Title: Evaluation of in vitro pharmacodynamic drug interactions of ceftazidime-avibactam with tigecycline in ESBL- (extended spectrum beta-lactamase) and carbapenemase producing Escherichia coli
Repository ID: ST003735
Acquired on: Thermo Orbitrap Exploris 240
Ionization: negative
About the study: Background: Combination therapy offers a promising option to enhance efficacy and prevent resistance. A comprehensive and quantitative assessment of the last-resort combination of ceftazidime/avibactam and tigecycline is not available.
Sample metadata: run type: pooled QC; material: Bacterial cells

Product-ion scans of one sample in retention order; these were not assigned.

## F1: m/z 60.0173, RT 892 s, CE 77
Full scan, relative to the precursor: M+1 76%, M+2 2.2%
60.0173 100

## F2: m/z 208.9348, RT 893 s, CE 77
147.6053 81
151.1190 100

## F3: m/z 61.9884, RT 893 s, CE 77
45.9935 6
61.9885 100

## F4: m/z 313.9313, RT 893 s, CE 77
61.9883 100
69.5076 15
112.8386 17
162.0588 18

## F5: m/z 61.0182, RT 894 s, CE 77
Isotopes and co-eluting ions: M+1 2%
60.9933 1
61.0182 100

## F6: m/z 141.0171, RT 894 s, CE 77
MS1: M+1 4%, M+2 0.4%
59.0139 100

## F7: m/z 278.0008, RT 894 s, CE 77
61.9887 100
217.7684 68
256.7434 57
262.0238 68
273.7723 54

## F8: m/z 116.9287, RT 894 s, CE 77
59.0140 2
61.0838 2
73.0296 9
99.9259 37
116.9288 100

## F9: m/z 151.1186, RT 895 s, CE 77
59.9015 3
66.4615 3
83.3975 3
105.4154 3
123.3188 3
136.1364 3
142.7020 3
151.1187 100

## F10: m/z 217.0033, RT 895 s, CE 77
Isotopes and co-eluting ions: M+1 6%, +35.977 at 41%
54.6762 8
56.8277 9
59.0139 100
124.3498 7
174.9924 21
217.0026 9

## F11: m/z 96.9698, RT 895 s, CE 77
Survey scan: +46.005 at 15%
78.9592 100
96.9699 24

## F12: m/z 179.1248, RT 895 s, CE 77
46.1973 15
58.5891 15
73.3976 13
77.7243 14
87.5891 16
90.8276 13
119.8645 14
136.0999 100
139.4700 14

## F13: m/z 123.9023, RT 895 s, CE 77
46.8539 6
65.7133 6
74.7738 6
89.3259 6
94.0302 11
116.8475 6
123.9023 100

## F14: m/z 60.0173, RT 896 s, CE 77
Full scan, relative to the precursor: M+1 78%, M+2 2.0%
60.0173 100

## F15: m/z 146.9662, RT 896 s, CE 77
43.5256 2
45.9936 3
52.8316 2
61.9884 100
88.4583 2

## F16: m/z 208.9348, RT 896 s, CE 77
50.0482 100
67.7626 66
74.5286 76
102.7272 75
106.3761 63
151.1180 83
154.9484 72

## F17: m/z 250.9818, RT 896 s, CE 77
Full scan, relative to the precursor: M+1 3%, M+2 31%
55.1701 100
64.2970 92
75.7173 100
75.9585 95
94.2130 92
201.8838 93

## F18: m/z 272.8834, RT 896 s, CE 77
59.9239 6
99.9259 36
116.9287 100
185.9142 5
254.8729 6
272.8847 11

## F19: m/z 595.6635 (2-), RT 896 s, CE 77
145.0618 68
158.9262 96
168.6978 57
226.5375 57
337.4442 52
384.9855 64
402.9973 72
409.0875 56
556.3720 54
603.2680 100
788.3303 84

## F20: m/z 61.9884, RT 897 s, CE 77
45.9935 7
61.9885 100

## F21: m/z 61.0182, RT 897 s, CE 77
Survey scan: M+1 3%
61.0182 100

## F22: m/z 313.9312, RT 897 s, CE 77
61.9884 100
78.9594 12
183.1697 10
199.9465 13

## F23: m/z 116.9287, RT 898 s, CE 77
73.0298 6
99.9261 35
116.9288 100

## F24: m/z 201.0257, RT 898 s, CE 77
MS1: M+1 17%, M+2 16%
59.0140 100
69.0394 4
157.0358 9
201.0264 10

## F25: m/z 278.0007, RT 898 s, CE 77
61.9885 100
105.7286 60
109.1088 59
165.4775 75

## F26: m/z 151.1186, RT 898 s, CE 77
40.4025 4
44.8813 4
50.2222 4
61.8055 4
61.9843 4
63.5378 5
88.3581 5
92.1388 4
108.7483 4
151.1188 100

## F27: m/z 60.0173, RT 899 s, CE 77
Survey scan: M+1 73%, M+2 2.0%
59.0141 1
60.0173 100

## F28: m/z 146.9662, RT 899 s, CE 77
45.9935 3
53.9303 2
57.0795 2
61.9885 100
84.0119 2

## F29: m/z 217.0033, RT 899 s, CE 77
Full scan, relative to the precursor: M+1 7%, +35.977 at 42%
58.0020 7
59.0139 100
64.9035 9
174.9928 29
217.0063 9

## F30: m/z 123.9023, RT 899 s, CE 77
41.0146 11
94.0305 10
123.9022 100
